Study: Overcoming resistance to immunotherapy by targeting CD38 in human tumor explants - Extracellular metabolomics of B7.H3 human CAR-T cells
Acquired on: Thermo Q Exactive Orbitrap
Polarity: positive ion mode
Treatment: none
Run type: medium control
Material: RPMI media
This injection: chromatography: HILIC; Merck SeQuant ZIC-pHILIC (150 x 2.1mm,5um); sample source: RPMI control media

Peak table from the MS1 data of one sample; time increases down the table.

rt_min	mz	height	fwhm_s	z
8.12	329.062	2.0e6	9	-
8.12	302.135	7.5e5	21	-
8.12	248.124	6.4e5	29	-
8.12	250.051	6.4e5	38	-
8.12	84.081	5.9e5	15	-
8.12	319.076	4.5e5	8	-
8.12	222.043	3.8e5	24	-
8.12	305.146	3.6e5	21	-
8.12	240.108	3.5e5	8	-
8.14	106.086	2.5e6	20	-
8.14	950.823	2.2e6	18	-
8.14	318.130	7.9e5	13	-
8.14	365.156	6.1e5	16	-
8.14	380.049	5.3e5	20	-
8.14	351.044	3.6e5	8	-
8.16	392.193	3.3e6	10	1
8.16	349.053	2.2e6	12	1
8.16	950.934	2.0e6	21	-
8.16	246.108	8.3e5	20	-
8.16	194.118	8.2e5	67	-
8.16	254.114	5.2e5	24	-
8.16	225.098	4.9e5	15	-
8.16	276.119	4.1e5	10	-
8.16	205.082	3.6e5	10	-
8.18	241.130	2.4e6	17	1
8.18	203.139	6.5e5	20	-
8.18	167.053	6.1e5	8	-
8.18	212.139	5.0e5	17	-
8.18	341.084	4.0e5	8	-
8.20	292.085	1.4e6	12	1
8.20	170.129	1.2e6	20	-
8.20	951.267	1.1e6	13	-
8.20	195.113	5.6e5	17	-
8.20	311.037	3.8e5	22	-
8.22	222.097	1.0e6	21	-
8.22	251.988	4.0e5	13	-
8.22	855.741	3.7e5	14	-
8.23	310.096	2.0e6	12	1
8.23	951.157	1.5e6	17	-
8.23	950.712	1.3e6	24	3
8.23	198.088	1.1e6	15	-
8.23	244.064	9.7e5	10	-
8.23	152.048	7.7e5	76	-
8.23	950.488	6.1e5	21	1
8.23	261.054	4.1e5	7	-
8.23	140.071	4.1e5	18	-
8.25	283.140	3.5e6	17	1
8.25	229.130	3.3e6	18	1
8.25	291.640	2.9e6	58	2
8.25	123.041	1.9e6	60	-
8.25	166.046	1.8e6	12	-
8.25	142.074	1.8e6	14	-
8.25	173.092	8.5e5	21	-
8.25	365.174	5.0e5	13	-
8.25	89.071	4.1e5	64	-
8.25	153.103	3.7e5	25	-
8.25	296.073	3.6e5	23	-
8.27	315.088	1.1e6	15	-
8.27	149.024	9.0e5	69	-
8.27	164.067	8.4e5	51	-
8.27	166.063	6.9e5	15	-
8.27	377.141	5.5e5	14	-
8.29	75.026	1.9e6	13	-
8.29	114.066	1.8e6	17	-
8.29	231.145	1.7e6	17	-
8.29	330.059	1.1e6	16	1
8.29	856.040	3.5e5	26	-
8.31	238.071	2.7e6	14	-
8.31	167.053	1.6e6	13	-
8.31	331.099	6.3e5	8	-
8.31	255.134	6.1e5	15	-
8.31	951.378	5.8e5	13	-
8.31	158.056	4.3e5	14	-
8.31	194.049	3.8e5	9	-
8.31	210.017	3.5e5	12	-
8.33	74.024	2.4e6	14	-
8.33	204.009	1.2e6	10	-
8.33	242.114	9.3e5	31	-
8.33	131.016	4.2e5	13	-
8.33	457.149	3.9e5	10	-
8.33	359.148	3.6e5	9	-
8.35	242.066	1.9e6	10	1
8.35	950.601	1.1e6	10	-
8.35	171.064	5.3e5	10	-
8.35	387.020	4.8e5	14	-
8.37	154.044	1.1e6	12	-
8.37	166.059	9.1e5	15	-
8.37	408.061	6.4e5	13	-
8.37	390.178	4.4e5	9	-
8.37	188.103	4.3e5	21	-
8.37	165.998	3.6e5	10	-
8.39	287.060	2.4e6	10	-
8.39	201.087	1.5e6	33	-
8.39	494.152	5.9e5	9	-
8.39	382.064	4.8e5	10	-
8.39	174.063	3.9e5	14	-
8.41	309.042	2.8e6	13	-
8.41	304.087	2.7e6	13	-
8.41	440.157	2.3e6	10	1
8.41	395.133	1.8e6	9	1
